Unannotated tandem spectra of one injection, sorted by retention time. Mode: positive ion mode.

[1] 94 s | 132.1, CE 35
85.7 0.02; 131.8 1.00

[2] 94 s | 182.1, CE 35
181.7 1.00

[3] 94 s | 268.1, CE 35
135.8 0.05; 267.8 1.00

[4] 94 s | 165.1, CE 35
146.8 0.01; 164.8 1.00

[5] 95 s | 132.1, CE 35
85.7 0.02; 131.8 1.00

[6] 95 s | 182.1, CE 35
164.8 0.01; 181.8 1.00

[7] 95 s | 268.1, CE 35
135.7 0.04; 267.8 1.00

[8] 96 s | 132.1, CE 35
85.8 0.23; 86.7 1.00

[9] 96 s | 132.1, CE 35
85.7 0.02; 131.8 1.00

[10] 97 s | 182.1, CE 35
98.9 0.01; 135.8 0.01; 153.9 0.01; 181.7 1.00

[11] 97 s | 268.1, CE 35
135.8 0.04; 267.8 1.00

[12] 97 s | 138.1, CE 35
120.7 0.04; 137.7 1.00

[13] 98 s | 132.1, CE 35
85.8 0.01; 131.8 1.00

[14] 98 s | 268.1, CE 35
135.7 0.05; 267.8 1.00

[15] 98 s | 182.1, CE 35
161.8 0.01; 164.9 0.01; 181.7 1.00

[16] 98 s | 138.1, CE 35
120.7 0.05; 137.7 1.00

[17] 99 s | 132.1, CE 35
85.7 0.01; 131.8 1.00

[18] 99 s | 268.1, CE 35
135.7 0.04; 267.8 1.00

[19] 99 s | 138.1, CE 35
120.8 0.04; 137.7 1.00

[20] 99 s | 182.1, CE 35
73.9 0.01; 124.0 0.01; 140.8 0.01; 163.9 0.01; 169.1 0.01
181.7 1.00

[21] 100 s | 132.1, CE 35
85.8 0.02; 131.7 1.00

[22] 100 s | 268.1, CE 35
135.7 0.05; 267.8 1.00

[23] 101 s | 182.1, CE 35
164.8 0.01; 181.8 1.00

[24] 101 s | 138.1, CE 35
120.8 0.03; 137.8 1.00

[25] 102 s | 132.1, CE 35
85.8 0.02; 131.7 1.00

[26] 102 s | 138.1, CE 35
120.7 0.04; 137.7 1.00

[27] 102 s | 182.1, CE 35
123.9 0.01; 135.9 0.01; 164.9 0.01; 181.7 1.00

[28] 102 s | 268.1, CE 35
135.7 0.04; 250.8 0.01; 267.8 1.00

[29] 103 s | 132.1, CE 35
85.7 0.02; 131.8 1.00

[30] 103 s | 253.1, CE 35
84.7 0.03; 90.7 0.12; 126.7 0.07; 144.7 0.22; 156.8 0.06
162.7 1.00; 168.8 0.06; 198.8 0.25; 216.6 0.30; 234.7 0.13
252.8 0.51

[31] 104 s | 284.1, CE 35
151.7 1.00

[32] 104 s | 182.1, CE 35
123.1 0.01; 123.8 0.01; 153.9 0.01; 164.8 0.01; 181.7 1.00

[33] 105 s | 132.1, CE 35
85.8 0.01; 131.8 1.00

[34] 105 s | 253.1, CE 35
84.7 0.03; 90.7 0.13; 126.7 0.06; 144.8 0.23; 156.8 0.06
162.7 1.00; 168.8 0.07; 198.8 0.25; 216.7 0.30; 234.7 0.14
252.7 0.48

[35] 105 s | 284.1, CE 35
151.7 1.00; 283.7 0.35

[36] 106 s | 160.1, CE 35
159.8 1.00

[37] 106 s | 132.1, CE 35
85.8 0.01; 131.7 1.00

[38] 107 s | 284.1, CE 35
151.7 1.00; 266.7 0.02; 283.7 0.37

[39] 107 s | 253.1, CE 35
84.7 0.03; 90.6 0.13; 126.7 0.06; 144.7 0.23; 156.8 0.06
162.6 1.00; 168.8 0.06; 198.7 0.27; 216.7 0.29; 234.7 0.15
252.8 0.54

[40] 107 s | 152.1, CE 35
58.9 0.01; 130.9 0.01; 145.0 0.01; 151.8 1.00

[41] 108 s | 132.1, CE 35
85.8 0.02; 131.7 1.00

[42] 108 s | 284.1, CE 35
151.7 1.00; 266.7 0.03; 283.8 0.35

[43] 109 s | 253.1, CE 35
84.8 0.03; 90.6 0.13; 126.8 0.06; 132.8 0.02; 144.7 0.21
156.8 0.06; 162.6 1.00; 168.7 0.07; 198.7 0.23; 216.6 0.33
234.7 0.17; 252.8 0.78

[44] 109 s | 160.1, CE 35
159.9 1.00

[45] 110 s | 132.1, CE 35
85.7 0.02; 131.7 1.00

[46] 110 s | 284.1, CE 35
151.7 1.00; 266.7 0.04; 283.7 0.39

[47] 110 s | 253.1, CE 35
90.6 0.10; 126.7 0.04; 132.8 0.02; 144.8 0.16; 156.8 0.04
162.6 0.70; 168.8 0.05; 192.8 0.03; 198.8 0.18; 206.9 0.02
207.8 0.02; 216.7 0.21; 234.7 0.16; 252.8 1.00

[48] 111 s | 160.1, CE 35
115.9 0.01; 118.8 0.01; 128.0 0.01; 159.8 1.00

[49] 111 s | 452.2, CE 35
162.7 0.03; 236.8 0.02; 272.6 0.06; 288.6 0.02; 302.8 0.02
324.6 1.00; 341.8 0.07

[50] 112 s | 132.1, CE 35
85.7 0.02; 131.7 1.00

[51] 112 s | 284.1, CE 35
151.8 1.00; 266.7 0.07; 283.8 0.49

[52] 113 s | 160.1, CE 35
110.9 0.01; 159.8 1.00

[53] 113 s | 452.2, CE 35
162.7 0.03; 272.6 0.07; 288.6 0.03; 324.7 1.00; 341.9 0.08
434.6 0.02

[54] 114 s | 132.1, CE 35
85.7 0.02; 113.9 0.01; 131.7 1.00

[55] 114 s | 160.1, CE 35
131.8 0.01; 135.9 0.01; 142.8 0.01; 159.8 1.00

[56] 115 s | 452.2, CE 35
162.7 0.03; 236.9 0.02; 272.6 0.07; 288.6 0.03; 324.6 1.00
341.9 0.06; 434.4 0.03

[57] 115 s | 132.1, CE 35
85.7 0.01; 131.8 1.00

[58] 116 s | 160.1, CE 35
159.8 1.00

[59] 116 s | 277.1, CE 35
86.7 0.03; 114.6 1.00; 258.8 0.02; 276.8 0.26

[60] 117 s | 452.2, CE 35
162.8 0.03; 272.8 0.05; 288.6 0.03; 324.7 1.00; 341.8 0.06
434.6 0.02

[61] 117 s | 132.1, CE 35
85.7 0.02; 131.7 1.00

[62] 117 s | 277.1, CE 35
86.6 0.03; 114.6 1.00; 258.8 0.03; 276.7 0.27

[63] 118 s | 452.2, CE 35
159.8 0.46; 162.7 0.04; 176.7 0.35; 272.0 0.03; 272.6 0.03
273.6 0.07; 289.7 0.04; 324.7 0.59; 325.8 1.00; 341.8 0.04
342.9 0.08; 434.8 0.08

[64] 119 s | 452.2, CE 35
162.8 0.03; 236.8 0.02; 272.6 0.06; 288.6 0.03; 324.7 1.00
341.9 0.07

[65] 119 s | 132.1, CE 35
85.8 0.02; 131.7 1.00

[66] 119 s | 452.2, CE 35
159.7 0.33; 162.6 0.04; 176.7 0.25; 272.8 0.04; 273.7 0.06
289.7 0.04; 324.7 0.57; 325.8 1.00; 341.8 0.04; 342.9 0.09
434.8 0.07; 435.6 0.03

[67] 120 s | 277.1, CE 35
86.7 0.03; 114.7 1.00; 258.7 0.02; 276.7 0.35

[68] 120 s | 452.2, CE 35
162.7 0.03; 272.7 0.06; 288.7 0.03; 324.6 1.00; 341.8 0.06

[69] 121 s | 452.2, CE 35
159.8 0.30; 162.7 0.04; 176.9 0.24; 237.8 0.03; 272.7 0.06
273.7 0.08; 289.6 0.04; 290.9 0.02; 324.9 1.00; 325.7 0.94
341.9 0.04; 342.8 0.09; 434.8 0.08; 435.7 0.02

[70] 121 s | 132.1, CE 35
85.7 0.01; 131.7 1.00

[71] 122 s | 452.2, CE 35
162.7 0.03; 272.6 0.06; 288.7 0.02; 324.7 1.00; 341.8 0.06
434.6 0.02

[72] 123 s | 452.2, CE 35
159.7 0.18; 162.6 0.04; 176.7 0.13; 272.1 0.04; 272.9 0.04
273.8 0.06; 289.7 0.04; 324.1 0.05; 324.8 0.57; 325.6 1.00
342.1 0.04; 342.9 0.06; 434.7 0.11; 435.6 0.03

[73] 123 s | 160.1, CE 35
159.8 1.00

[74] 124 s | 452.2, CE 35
162.7 0.03; 272.6 0.06; 288.6 0.03; 324.6 1.00; 341.8 0.06
434.4 0.02

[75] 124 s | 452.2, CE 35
159.8 0.16; 162.6 0.03; 176.8 0.10; 271.7 0.02; 272.7 0.05
273.6 0.07; 288.7 0.02; 289.6 0.04; 324.7 0.62; 325.7 1.00
341.9 0.03; 342.9 0.07; 434.7 0.15; 435.7 0.02

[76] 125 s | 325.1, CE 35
126.7 0.07; 144.7 0.17; 162.6 0.37; 246.7 0.02; 252.7 0.04
264.8 0.05; 266.9 0.07; 270.7 0.15; 279.7 0.03; 287.5 0.05
288.6 0.38; 304.7 0.04; 306.8 0.32; 324.8 1.00

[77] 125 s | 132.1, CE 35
85.7 0.02; 131.8 1.00

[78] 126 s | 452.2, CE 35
162.8 0.04; 272.8 0.05; 288.6 0.03; 324.6 1.00; 341.8 0.07
434.5 0.03

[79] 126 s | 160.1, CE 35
115.9 0.01; 150.9 0.01; 159.8 1.00

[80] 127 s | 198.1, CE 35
162.6 0.02; 179.7 0.63; 180.6 0.02; 197.7 1.00

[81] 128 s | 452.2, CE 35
162.7 0.03; 236.8 0.02; 272.6 0.06; 288.6 0.03; 302.7 0.02
324.6 1.00; 341.9 0.07; 434.6 0.03

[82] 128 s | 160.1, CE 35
159.8 1.00

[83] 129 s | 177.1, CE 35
134.7 0.12; 159.8 1.00

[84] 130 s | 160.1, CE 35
113.9 0.01; 127.9 0.01; 142.9 0.01; 148.1 0.01; 159.8 1.00

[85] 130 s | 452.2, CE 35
162.7 0.04; 236.8 0.03; 266.8 0.03; 272.6 0.05; 302.8 0.05
324.7 1.00; 341.9 0.06; 407.7 0.03; 433.9 0.05; 434.6 0.03
451.8 0.03

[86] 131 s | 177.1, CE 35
134.8 0.11; 159.7 1.00

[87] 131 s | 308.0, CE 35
178.8 0.01; 265.7 0.03; 266.7 0.01; 289.8 0.01; 307.7 1.00

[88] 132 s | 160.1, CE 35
159.8 1.00

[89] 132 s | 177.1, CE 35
134.8 0.01; 159.8 0.17; 176.7 1.00

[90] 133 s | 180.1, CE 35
144.8 0.01; 161.9 0.02; 162.8 0.07; 179.7 1.00

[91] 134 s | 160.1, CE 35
134.2 0.01; 142.9 0.01; 159.8 1.00

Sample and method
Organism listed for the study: Solanum lycopersicum
Instrument: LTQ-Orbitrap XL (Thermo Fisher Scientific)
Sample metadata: organism: Solanum lycopersicum; cultivar: Micro-Tom; ecotype: Micro-Tom
Data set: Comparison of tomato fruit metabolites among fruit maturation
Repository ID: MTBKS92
